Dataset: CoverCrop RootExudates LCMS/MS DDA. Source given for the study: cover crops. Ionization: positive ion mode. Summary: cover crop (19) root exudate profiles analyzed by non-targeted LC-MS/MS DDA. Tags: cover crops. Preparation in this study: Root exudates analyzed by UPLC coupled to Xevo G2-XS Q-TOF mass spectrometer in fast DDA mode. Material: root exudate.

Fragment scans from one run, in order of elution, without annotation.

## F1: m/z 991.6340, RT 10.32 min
mz = [991.620, 919.494, 686.067, 986.996, 680.379, 970.983, 732.535, 579.594, 893.486, 621.365]
I = [100, 6, 4, 3, 2, 2, 2, 2, 2, 2]

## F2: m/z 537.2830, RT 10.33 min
mz = [299.009, 266.169, 376.191, 515.787, 518.336, 209.996, 357.015, 147.070, 123.078, 146.093]
I = [100, 94, 94, 94, 86, 77, 77, 74, 71, 71]

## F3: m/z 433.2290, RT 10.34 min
mz = [351.193, 393.204, 140.057, 310.257, 119.087, 334.238, 95.095, 345.109, 390.317, 287.155]
I = [100, 85, 80, 70, 64, 56, 52, 52, 52, 49]

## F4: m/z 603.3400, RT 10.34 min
mz = [603.341, 140.074, 581.324, 71.051, 166.086, 247.074, 597.185, 287.147, 319.708, 131.072]
I = [100, 18, 14, 11, 8, 6, 6, 5, 5, 5]

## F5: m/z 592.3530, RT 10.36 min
mz = [592.346, 534.304, 147.083, 205.945, 547.256, 313.277, 80.057, 463.553, 518.326, 433.782]
I = [100, 43, 39, 35, 34, 33, 30, 27, 26, 25]

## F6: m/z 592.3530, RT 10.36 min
mz = [102.077, 533.864, 306.103, 548.438, 133.083, 479.249, 175.131, 425.284, 573.680, 429.267]
I = [100, 100, 75, 74, 60, 56, 54, 53, 53, 49]

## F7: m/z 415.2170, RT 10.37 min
mz = [315.198, 388.217, 374.279, 128.111, 229.127, 334.857, 165.096, 251.139, 311.086, 319.707]
I = [100, 71, 67, 59, 54, 52, 42, 42, 41, 41]

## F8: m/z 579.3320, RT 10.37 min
mz = [211.128, 288.062, 187.064, 421.733, 518.312, 246.038, 273.188, 516.299, 136.051, 342.028]
I = [100, 96, 65, 53, 49, 47, 47, 46, 44, 44]

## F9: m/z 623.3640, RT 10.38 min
mz = [623.373, 584.126, 388.675, 577.276, 483.375, 543.325, 471.564, 135.106, 454.358, 405.342]
I = [100, 18, 17, 17, 10, 10, 9, 8, 7, 7]

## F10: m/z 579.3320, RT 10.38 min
mz = [165.095, 428.103, 298.176, 560.204, 539.143, 259.065, 175.999, 185.154, 301.149, 142.155]
I = [100, 69, 66, 63, 47, 37, 35, 35, 35, 29]

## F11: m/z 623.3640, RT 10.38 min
mz = [395.188, 582.386, 92.064, 147.099, 448.348, 158.137, 333.218, 478.290, 605.512, 538.234]
I = [100, 61, 56, 37, 37, 35, 34, 30, 29, 28]

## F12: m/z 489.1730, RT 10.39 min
mz = [407.153, 407.128, 335.038, 408.147, 199.036, 335.191, 429.269, 171.001, 333.218, 171.037]
I = [100, 96, 50, 39, 32, 32, 32, 30, 30, 29]

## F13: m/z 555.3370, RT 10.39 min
mz = [395.284, 538.328, 519.654, 432.331, 347.977, 205.147, 374.954, 283.269, 316.157, 329.128]
I = [100, 83, 68, 66, 62, 60, 57, 55, 53, 53]

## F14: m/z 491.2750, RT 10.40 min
mz = [409.144, 302.240, 445.310, 393.220, 451.286, 181.122, 369.113, 308.256, 430.657, 138.972]
I = [100, 53, 49, 27, 27, 27, 25, 24, 24, 21]

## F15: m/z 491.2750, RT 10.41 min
mz = [409.144, 111.083, 266.969, 340.174, 409.129, 410.146, 436.224, 356.980, 474.306, 428.340]
I = [100, 46, 41, 41, 37, 35, 33, 29, 29, 25]

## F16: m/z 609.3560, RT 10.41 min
mz = [297.246, 474.505, 327.154, 305.208, 534.349, 293.156, 357.177, 595.221, 569.173, 592.185]
I = [100, 65, 62, 53, 48, 47, 45, 41, 39, 39]

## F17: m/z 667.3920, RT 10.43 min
mz = [590.394, 593.894, 235.914, 340.414, 293.146, 411.175, 129.072, 455.123, 391.287, 404.327]
I = [100, 100, 88, 88, 84, 81, 79, 79, 74, 72]

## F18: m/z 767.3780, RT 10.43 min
mz = [395.189, 396.192, 425.215, 767.370, 379.285, 683.376, 426.218, 396.173, 713.372, 541.307]
I = [100, 35, 26, 23, 22, 16, 14, 10, 9, 9]

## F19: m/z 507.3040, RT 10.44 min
mz = [424.367, 156.106, 467.149, 381.951, 401.982, 337.190, 162.101, 317.292, 356.880, 206.952]
I = [100, 90, 85, 75, 73, 69, 58, 58, 58, 56]

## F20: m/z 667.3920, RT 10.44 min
mz = [463.950, 231.097, 585.239, 408.162, 583.208, 326.236, 546.419, 457.816, 459.274, 227.117]
I = [100, 60, 58, 55, 50, 48, 48, 40, 40, 39]

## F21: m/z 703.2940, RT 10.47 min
mz = [425.214, 426.232, 425.239, 426.215, 365.207]
I = [100, 16, 16, 10, 5]

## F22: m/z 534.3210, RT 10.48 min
mz = [340.013, 315.207, 425.223, 486.334, 438.797, 237.156, 297.115, 427.261, 365.216, 429.262]
I = [100, 51, 46, 41, 40, 37, 37, 37, 31, 31]

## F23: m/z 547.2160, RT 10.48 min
mz = [458.819, 243.070, 229.039, 455.301, 328.250, 272.277, 289.001, 344.120, 124.080, 321.173]
I = [100, 74, 65, 57, 45, 43, 43, 42, 40, 38]

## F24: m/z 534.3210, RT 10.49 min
mz = [301.136, 517.326, 79.057, 366.063, 494.327, 434.436, 476.253, 378.206, 230.154, 424.271]
I = [100, 90, 83, 83, 75, 70, 70, 65, 63, 63]

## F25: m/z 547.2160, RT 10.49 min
mz = [430.898, 210.146, 210.186, 507.301, 529.402, 457.073, 507.249, 163.149, 343.066, 224.245]
I = [100, 86, 86, 77, 60, 58, 56, 53, 53, 51]

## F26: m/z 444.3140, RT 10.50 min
mz = [402.019, 403.227, 236.129, 427.756, 279.181, 70.078, 135.064, 229.108, 311.289, 358.315]
I = [100, 86, 82, 78, 62, 56, 56, 56, 50, 50]

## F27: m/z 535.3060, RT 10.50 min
mz = [415.248, 449.776, 496.274, 495.327, 437.299, 473.378, 475.352, 516.334, 113.102, 437.726]
I = [100, 52, 42, 40, 39, 37, 37, 36, 31, 29]

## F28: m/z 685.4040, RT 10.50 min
mz = [273.080, 191.113, 341.036, 405.294, 313.369, 335.119, 455.251, 486.850, 565.216, 476.254]
I = [100, 97, 93, 93, 90, 81, 81, 81, 81, 74]

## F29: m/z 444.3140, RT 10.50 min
mz = [444.315, 403.219, 107.094, 191.188, 363.057, 363.185, 184.212, 225.033, 326.212, 126.101]
I = [100, 62, 40, 37, 37, 37, 32, 27, 27, 24]

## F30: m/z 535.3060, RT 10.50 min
mz = [269.106, 417.351, 518.358, 490.172, 519.366, 267.088, 169.091, 512.327, 494.281, 291.748]
I = [100, 64, 64, 52, 48, 38, 36, 35, 34, 31]

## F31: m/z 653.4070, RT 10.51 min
mz = [512.407, 376.319, 512.439, 619.289, 653.402, 367.212, 635.284, 420.078, 439.235, 568.368]
I = [100, 50, 15, 10, 9, 8, 6, 6, 5, 5]

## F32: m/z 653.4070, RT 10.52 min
mz = [512.414, 376.317, 511.411, 513.416, 376.333, 534.381, 636.385, 416.208, 406.276, 260.952]
I = [100, 55, 45, 16, 13, 11, 11, 10, 7, 7]

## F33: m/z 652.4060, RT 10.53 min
mz = [511.401, 512.413, 199.137, 512.394, 255.167, 523.214, 536.437]
I = [100, 35, 19, 12, 10, 5, 4]

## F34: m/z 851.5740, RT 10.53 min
mz = [851.576, 810.370, 823.366, 639.228, 614.820, 531.255, 628.002, 843.755, 232.160, 376.321]
I = [100, 5, 5, 3, 2, 2, 2, 2, 2, 2]

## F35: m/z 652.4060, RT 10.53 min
mz = [511.400, 512.402, 255.162, 560.352, 199.135, 297.256, 376.315, 513.396, 316.199, 439.254]
I = [100, 35, 25, 12, 10, 6, 6, 6, 6, 5]

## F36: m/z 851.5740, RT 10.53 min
mz = [851.573, 844.048, 376.336, 435.056, 652.047, 571.056, 561.439, 835.875, 729.787, 783.228]
I = [100, 6, 5, 3, 3, 2, 2, 2, 2, 2]

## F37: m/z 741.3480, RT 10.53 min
mz = [741.346, 140.076, 286.190, 242.854, 315.197, 640.482, 351.044, 618.909, 471.301, 389.142]
I = [100, 41, 29, 26, 25, 25, 24, 23, 22, 21]

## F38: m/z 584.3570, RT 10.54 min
mz = [555.360, 255.223, 261.046, 319.315, 543.154, 420.945, 481.260, 577.078, 443.766, 548.318]
I = [100, 83, 83, 79, 79, 62, 60, 60, 57, 57]

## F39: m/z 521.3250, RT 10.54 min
mz = [521.327, 379.341, 261.146, 399.133, 431.294, 485.318, 416.264, 219.070, 303.048, 253.104]
I = [100, 36, 23, 22, 21, 21, 20, 18, 18, 15]

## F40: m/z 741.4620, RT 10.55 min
mz = [741.469, 554.328, 405.231, 641.360, 627.211, 696.463, 156.923, 555.019, 599.155, 658.430]
I = [100, 31, 17, 12, 10, 9, 8, 8, 8, 8]

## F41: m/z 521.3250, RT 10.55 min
mz = [439.167, 384.189, 404.041, 164.072, 279.099, 174.140, 393.266, 440.151, 369.084, 234.066]
I = [100, 65, 49, 44, 44, 41, 39, 36, 36, 33]

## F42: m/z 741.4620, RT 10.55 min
mz = [701.031, 481.198, 189.090, 283.122, 627.075, 495.297, 359.218, 621.357, 684.244, 175.131]
I = [100, 79, 67, 60, 54, 51, 49, 42, 40, 39]

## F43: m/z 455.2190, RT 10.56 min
mz = [414.201, 327.143, 138.061, 162.038, 121.072, 138.067, 122.100, 243.884, 339.361, 124.992]
I = [100, 64, 62, 60, 58, 57, 51, 45, 45, 42]

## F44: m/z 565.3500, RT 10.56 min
mz = [531.857, 441.813, 387.238, 432.741, 485.394, 95.088, 492.269, 502.402, 328.907, 485.253]
I = [100, 88, 58, 45, 43, 38, 36, 36, 32, 31]

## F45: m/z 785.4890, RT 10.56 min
mz = [184.084, 544.865, 317.218, 368.278, 390.879, 267.873, 401.311, 770.734, 117.089, 484.380]
I = [100, 79, 77, 77, 72, 69, 62, 62, 56, 54]

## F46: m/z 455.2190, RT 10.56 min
mz = [414.239, 299.175, 125.104, 427.296, 191.181, 158.116, 123.046, 311.199, 337.173, 191.051]
I = [100, 68, 66, 56, 46, 43, 41, 40, 35, 34]

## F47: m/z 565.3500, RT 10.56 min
mz = [442.810, 385.180, 134.095, 217.017, 501.039, 181.054, 409.244, 529.381, 341.220, 339.111]
I = [100, 63, 47, 39, 39, 37, 37, 37, 36, 34]

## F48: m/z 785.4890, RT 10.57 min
mz = [737.417, 580.981, 331.184, 486.223, 657.765, 255.230, 417.130, 451.128, 671.263, 719.843]
I = [100, 93, 88, 85, 76, 68, 61, 61, 56, 54]

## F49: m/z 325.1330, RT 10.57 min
mz = [308.162, 309.163, 293.143, 115.963, 265.116, 223.102, 124.024, 154.033, 241.065, 280.115]
I = [100, 29, 27, 17, 16, 16, 13, 12, 11, 11]

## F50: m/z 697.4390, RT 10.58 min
mz = [697.443, 237.149, 642.705, 123.090, 357.177, 692.752, 686.428, 540.443, 576.334, 377.121]
I = [100, 14, 7, 6, 6, 5, 5, 5, 5, 4]

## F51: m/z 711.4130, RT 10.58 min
mz = [565.783, 518.712, 370.154, 655.177, 681.846, 471.016, 548.306, 653.431, 506.267, 164.922]
I = [100, 80, 67, 63, 59, 57, 57, 49, 47, 45]

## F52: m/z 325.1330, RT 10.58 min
mz = [308.159, 309.168, 279.129, 285.109, 251.093, 266.116, 280.122, 293.138, 227.058, 252.186]
I = [100, 38, 34, 28, 23, 23, 22, 21, 20, 17]

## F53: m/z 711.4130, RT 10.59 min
mz = [629.895, 299.276, 566.831, 467.055, 355.179, 555.169, 666.411, 450.301, 614.576, 638.301]
I = [100, 87, 60, 57, 52, 45, 39, 38, 36, 31]

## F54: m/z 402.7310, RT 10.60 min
mz = [360.754, 301.109, 331.206, 366.425, 222.993, 95.085, 360.307, 278.979, 273.187, 362.148]
I = [100, 81, 79, 66, 60, 58, 46, 44, 41, 40]

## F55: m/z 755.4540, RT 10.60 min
mz = [755.457, 473.195, 321.240, 393.319, 705.444, 486.115, 720.162, 183.171, 512.077, 390.179]
I = [100, 12, 8, 6, 5, 5, 4, 4, 4, 4]

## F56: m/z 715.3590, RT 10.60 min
mz = [133.086, 213.228, 601.259, 177.111, 482.205, 323.160, 133.094, 651.740, 334.181, 416.923]
I = [100, 70, 67, 64, 63, 55, 46, 44, 41, 40]

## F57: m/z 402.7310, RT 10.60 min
mz = [366.404, 95.084, 366.421, 386.224, 85.067, 149.036, 321.182, 363.228, 135.102, 344.211]
I = [100, 95, 92, 86, 75, 72, 56, 54, 52, 48]

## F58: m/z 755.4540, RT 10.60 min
mz = [716.368, 697.156, 209.123, 596.398, 634.419, 697.343, 729.838, 177.113, 400.409, 468.302]
I = [100, 87, 60, 44, 43, 43, 41, 38, 38, 37]

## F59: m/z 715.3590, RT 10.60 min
mz = [575.443, 133.084, 437.105, 455.376, 662.448, 413.037, 632.952, 399.293, 89.054, 665.858]
I = [100, 98, 91, 69, 55, 50, 43, 40, 37, 37]

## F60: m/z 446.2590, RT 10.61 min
mz = [177.115, 341.167, 405.242, 278.117, 406.234, 95.085, 102.103, 255.297, 145.108, 351.269]
I = [100, 76, 75, 63, 54, 52, 52, 52, 49, 48]

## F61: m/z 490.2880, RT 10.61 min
mz = [144.079, 449.252, 187.043, 289.195, 349.820, 279.206, 447.807, 300.064, 200.107, 233.134]
I = [100, 97, 68, 60, 57, 54, 49, 43, 37, 37]

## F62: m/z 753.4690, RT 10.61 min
mz = [753.474, 571.063, 395.086, 536.578, 329.919, 604.348, 737.060, 588.943, 387.164, 455.911]
I = [100, 5, 5, 4, 3, 3, 3, 3, 3, 3]

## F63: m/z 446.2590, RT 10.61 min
mz = [405.239, 364.058, 411.383, 325.991, 299.127, 439.157, 209.112, 200.870, 281.202, 119.088]
I = [100, 67, 61, 59, 54, 52, 48, 44, 44, 43]

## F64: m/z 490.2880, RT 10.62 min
mz = [481.266, 450.276, 133.080, 247.140, 340.271, 345.271, 390.847, 449.288, 361.315, 295.097]
I = [100, 44, 41, 41, 38, 37, 35, 34, 27, 24]

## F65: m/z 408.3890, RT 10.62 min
mz = [326.345, 326.328, 327.352, 317.293, 110.976, 368.232, 109.103, 207.106, 327.068, 249.155]
I = [100, 30, 30, 11, 9, 9, 9, 9, 9, 8]

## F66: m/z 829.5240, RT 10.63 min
mz = [746.862, 776.370, 451.331, 525.318, 747.960, 171.103, 567.926, 750.992, 571.218, 603.005]
I = [100, 100, 85, 85, 82, 79, 76, 76, 74, 74]

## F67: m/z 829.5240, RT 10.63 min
mz = [829.525, 731.465, 570.243, 643.913, 812.309, 702.942, 386.182, 385.203, 749.523, 491.057]
I = [100, 12, 6, 6, 6, 6, 5, 5, 4, 4]

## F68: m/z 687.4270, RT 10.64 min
mz = [616.905, 503.294, 488.196, 626.501, 516.196, 610.384, 573.395, 169.195, 641.562, 133.093]
I = [100, 58, 55, 55, 48, 46, 45, 42, 39, 38]

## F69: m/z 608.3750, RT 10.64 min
mz = [467.366, 468.400, 468.381, 239.236, 528.357, 254.890, 567.292, 323.159, 478.257, 510.415]
I = [100, 30, 26, 21, 21, 18, 18, 17, 16, 15]

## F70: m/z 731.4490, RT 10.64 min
mz = [731.439, 511.187, 697.187, 301.285, 557.730, 515.268, 579.322, 663.472, 461.340, 632.969]
I = [100, 28, 20, 17, 15, 13, 13, 8, 8, 8]

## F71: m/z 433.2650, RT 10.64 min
mz = [351.189, 95.091, 433.265, 291.185, 74.098, 393.268, 319.156, 65.037, 371.299, 347.179]
I = [100, 85, 84, 77, 51, 51, 47, 46, 46, 43]

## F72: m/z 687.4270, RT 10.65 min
mz = [543.797, 621.290, 127.088, 428.349, 503.388, 251.125, 255.171, 475.319, 377.162, 217.077]
I = [100, 77, 69, 66, 63, 47, 47, 44, 42, 40]

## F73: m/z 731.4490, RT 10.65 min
mz = [283.222, 454.295, 538.477, 447.225, 725.891, 643.289, 709.437, 320.242, 713.523, 454.332]
I = [100, 90, 90, 86, 86, 82, 78, 72, 72, 70]

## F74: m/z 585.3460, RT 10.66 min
mz = [191.187, 333.180, 545.264, 488.217, 537.386, 461.794, 73.026, 291.987, 500.148, 449.948]
I = [100, 88, 58, 55, 54, 51, 45, 45, 45, 42]

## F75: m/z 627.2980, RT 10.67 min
mz = [423.191, 467.242, 588.128, 599.396, 339.144, 209.979, 569.284, 599.380, 445.103, 572.249]
I = [100, 68, 50, 45, 42, 41, 40, 38, 36, 36]

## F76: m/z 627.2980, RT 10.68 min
mz = [346.292, 149.071, 210.153, 474.337, 262.963, 403.239, 378.214, 603.695, 255.231, 492.736]
I = [100, 77, 69, 67, 56, 54, 52, 48, 46, 44]

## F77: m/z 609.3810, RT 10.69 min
mz = [482.192, 61.054, 429.116, 177.051, 133.101, 301.158, 320.253, 341.124, 296.687, 590.938]
I = [100, 73, 73, 65, 55, 55, 50, 45, 39, 37]

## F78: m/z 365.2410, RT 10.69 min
mz = [347.270, 100.112, 347.183, 347.255, 232.919, 193.087, 149.063, 177.066, 293.143, 208.109]
I = [100, 65, 59, 57, 56, 55, 40, 40, 34, 31]

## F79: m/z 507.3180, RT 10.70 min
mz = [466.220, 223.070, 241.085, 433.210, 418.299, 377.250, 466.233, 181.065, 217.098, 302.156]
I = [100, 82, 41, 41, 40, 40, 38, 37, 36, 33]

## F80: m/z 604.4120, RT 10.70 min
mz = [567.101, 161.137, 562.413, 563.370, 376.119, 521.257, 97.064, 377.246, 491.126, 89.063]
I = [100, 86, 70, 61, 51, 51, 42, 42, 42, 38]

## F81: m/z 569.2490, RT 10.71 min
mz = [520.642, 490.342, 100.082, 357.241, 99.117, 534.386, 313.200, 371.231, 185.128, 255.137]
I = [100, 88, 75, 56, 55, 55, 52, 50, 48, 41]

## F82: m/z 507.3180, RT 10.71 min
mz = [466.229, 384.257, 467.227, 436.288, 271.105, 302.110, 123.033, 418.291, 408.756, 436.307]
I = [100, 43, 36, 30, 26, 26, 25, 24, 23, 22]

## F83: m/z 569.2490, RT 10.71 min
mz = [402.168, 221.044, 489.307, 533.339, 551.415, 464.196, 217.082, 489.326, 138.068, 144.064]
I = [100, 75, 74, 73, 61, 54, 52, 50, 37, 37]

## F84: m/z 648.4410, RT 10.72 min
mz = [133.084, 355.014, 306.266, 536.286, 177.112, 89.064, 604.296, 585.517, 550.492, 153.097]
I = [100, 92, 72, 57, 55, 54, 41, 39, 36, 34]

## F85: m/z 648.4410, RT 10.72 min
mz = [293.126, 648.444, 308.882, 385.172, 567.335, 505.309, 613.459, 510.342, 608.141, 315.195]
I = [100, 100, 66, 54, 47, 42, 42, 39, 39, 38]

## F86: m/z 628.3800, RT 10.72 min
mz = [628.376, 321.252, 361.201, 568.359, 611.365, 443.278, 314.215, 384.861, 446.274, 541.069]
I = [100, 44, 39, 30, 27, 25, 24, 24, 22, 21]

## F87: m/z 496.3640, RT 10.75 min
mz = [180.134, 280.240, 298.272, 378.306, 280.260, 467.811, 153.076, 199.137, 369.187, 149.144]
I = [100, 95, 82, 79, 79, 77, 73, 68, 61, 52]

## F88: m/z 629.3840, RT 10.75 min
mz = [629.389, 411.013, 552.459, 550.339, 538.353, 611.480, 571.457, 599.353, 338.240, 467.310]
I = [100, 22, 19, 17, 13, 13, 13, 13, 12, 12]

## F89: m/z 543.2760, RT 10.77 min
mz = [265.172, 300.215, 380.164, 432.203, 185.085, 343.195, 421.300, 424.230, 421.196, 505.380]
I = [100, 94, 94, 70, 66, 57, 55, 55, 53, 51]

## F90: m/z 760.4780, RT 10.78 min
mz = [698.102, 619.330, 687.260, 327.182, 464.201, 175.151, 383.281, 553.075, 743.451, 730.425]
I = [100, 81, 79, 62, 62, 57, 57, 51, 51, 49]

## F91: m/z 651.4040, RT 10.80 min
mz = [651.413, 453.117, 374.319, 611.327, 374.297, 381.260, 273.043, 199.173, 637.656, 265.135]
I = [100, 69, 39, 39, 35, 30, 29, 26, 24, 21]

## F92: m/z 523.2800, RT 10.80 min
mz = [270.157, 442.159, 270.173, 255.243, 441.152, 424.183, 275.090, 193.011, 188.987, 440.181]
I = [100, 33, 30, 12, 12, 10, 10, 9, 9, 9]

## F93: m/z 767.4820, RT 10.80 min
mz = [767.481, 246.149, 635.371, 580.453, 681.042, 684.954, 582.970, 747.400, 155.109, 710.422]
I = [100, 13, 12, 11, 11, 9, 9, 9, 9, 9]

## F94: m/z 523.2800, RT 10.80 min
mz = [270.160, 441.156, 220.078, 466.254, 442.155, 442.170, 342.280, 507.158, 211.210, 219.061]
I = [100, 25, 19, 12, 10, 9, 9, 8, 8, 7]

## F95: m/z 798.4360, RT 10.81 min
mz = [798.445, 381.217, 581.829, 480.268, 588.371, 588.428, 184.081, 492.125, 717.062, 361.094]
I = [100, 7, 5, 4, 4, 4, 3, 3, 3, 3]

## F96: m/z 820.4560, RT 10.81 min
mz = [820.462, 803.929, 578.483, 170.903, 703.267, 728.064, 708.036, 704.292, 711.910, 315.178]
I = [100, 6, 5, 5, 5, 5, 4, 4, 3, 3]

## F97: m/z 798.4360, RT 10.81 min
mz = [798.441, 689.001, 184.072, 642.325, 377.330, 302.189, 392.016, 481.208, 569.944, 138.134]
I = [100, 4, 3, 3, 3, 3, 3, 2, 2, 2]

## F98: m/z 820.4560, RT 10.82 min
mz = [820.451, 518.298, 777.908, 184.120, 374.311, 442.737, 809.817, 607.194, 769.341, 802.976]
I = [100, 13, 8, 8, 8, 6, 5, 5, 5, 5]

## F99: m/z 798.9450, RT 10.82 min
mz = [798.934, 457.247, 759.827, 790.991, 505.319, 781.511, 545.812, 696.162, 613.318, 667.838]
I = [100, 7, 7, 7, 6, 6, 5, 5, 5, 4]

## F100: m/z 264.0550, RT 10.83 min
mz = [97.070, 194.074, 223.003, 205.060, 121.038, 208.119, 79.059, 92.056, 109.107, 234.127]
I = [100, 84, 70, 66, 64, 61, 57, 57, 57, 57]

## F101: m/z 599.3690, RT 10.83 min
mz = [498.324, 538.680, 429.315, 385.165, 82.952, 558.544, 358.009, 559.183, 564.495, 563.378]
I = [100, 94, 65, 58, 48, 44, 42, 39, 39, 38]

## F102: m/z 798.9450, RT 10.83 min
mz = [798.944, 740.297, 656.346, 754.266, 317.162, 252.151, 391.278, 452.079, 689.468, 614.111]
I = [100, 4, 3, 3, 3, 3, 3, 3, 3, 2]

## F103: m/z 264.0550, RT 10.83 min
mz = [125.102, 149.028, 152.070, 180.097, 194.102, 170.096, 220.111, 249.149, 234.118, 222.951]
I = [100, 65, 52, 39, 39, 37, 36, 36, 34, 33]

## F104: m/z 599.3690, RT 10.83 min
mz = [105.075, 460.706, 517.842, 522.329, 415.256, 545.308, 273.059, 489.094, 558.334, 89.061]
I = [100, 78, 78, 75, 70, 67, 65, 65, 65, 63]

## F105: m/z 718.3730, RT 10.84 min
mz = [718.377, 466.833, 388.181, 696.374, 582.980, 582.849, 174.031, 386.189, 613.344, 688.889]
I = [100, 16, 13, 9, 6, 6, 6, 6, 5, 5]

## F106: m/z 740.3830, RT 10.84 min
mz = [740.393, 659.955, 660.193, 710.882, 609.287, 699.385, 169.056, 179.150, 433.205, 629.984]
I = [100, 10, 7, 7, 6, 5, 5, 5, 4, 4]

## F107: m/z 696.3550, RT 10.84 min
mz = [696.364, 674.338, 401.148, 105.068, 441.279, 608.075, 626.340, 305.172, 456.314, 206.114]
I = [100, 13, 5, 4, 4, 4, 3, 3, 3, 3]

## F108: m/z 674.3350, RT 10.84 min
mz = [175.139, 385.176, 652.841, 535.313, 644.863, 473.813, 458.253, 319.296, 520.903, 165.101]
I = [100, 54, 52, 49, 44, 41, 38, 37, 37, 35]

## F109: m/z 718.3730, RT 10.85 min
mz = [718.367, 386.694, 696.387, 464.145, 583.137, 666.342, 422.970, 470.782, 309.130, 133.085]
I = [100, 30, 23, 16, 16, 14, 12, 12, 11, 11]

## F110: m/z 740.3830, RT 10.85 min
mz = [740.376, 718.867, 699.272, 447.114, 461.129, 711.376, 413.253, 401.177, 676.279, 696.009]
I = [100, 16, 10, 8, 8, 7, 7, 7, 6, 6]

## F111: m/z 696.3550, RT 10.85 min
mz = [696.360, 666.876, 667.374, 608.354, 121.072, 249.121, 623.460, 117.096, 131.081, 487.864]
I = [100, 24, 24, 15, 10, 8, 7, 6, 6, 6]

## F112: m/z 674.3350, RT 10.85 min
mz = [674.333, 333.184, 652.329, 433.292, 385.173, 454.138, 105.073, 560.633, 365.212, 543.199]
I = [100, 28, 23, 22, 21, 19, 18, 18, 17, 16]

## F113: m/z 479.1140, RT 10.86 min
mz = [318.161, 367.137, 156.056, 318.176, 317.158, 319.163, 367.152, 206.046, 319.181, 205.027]
I = [100, 80, 61, 50, 35, 29, 29, 28, 27, 19]

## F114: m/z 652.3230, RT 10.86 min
mz = [652.327, 511.410, 221.150, 648.144, 105.071, 630.319, 375.310, 512.402, 554.125, 223.121]
I = [100, 60, 32, 29, 27, 21, 17, 17, 17, 16]

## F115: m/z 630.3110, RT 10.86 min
mz = [630.319, 401.164, 589.392, 442.252, 552.859, 89.058, 347.238, 516.267, 374.226, 600.320]
I = [100, 58, 45, 39, 38, 32, 32, 32, 31, 31]

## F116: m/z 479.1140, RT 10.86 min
mz = [318.166, 156.054, 367.134, 157.062, 319.177, 317.157, 319.163, 157.055, 206.043, 377.181]
I = [100, 50, 36, 22, 16, 13, 10, 9, 7, 7]

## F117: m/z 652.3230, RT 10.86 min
mz = [511.400, 630.325, 105.070, 512.395, 227.139, 267.279, 534.286, 623.332, 216.130, 623.849]
I = [100, 62, 44, 35, 30, 30, 28, 21, 19, 15]

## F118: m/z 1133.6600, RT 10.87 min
mz = [862.337, 1058.052, 984.001, 683.186, 698.230, 870.020, 1074.902, 849.166, 1084.855, 1113.160]
I = [100, 98, 79, 65, 56, 56, 56, 54, 52, 50]
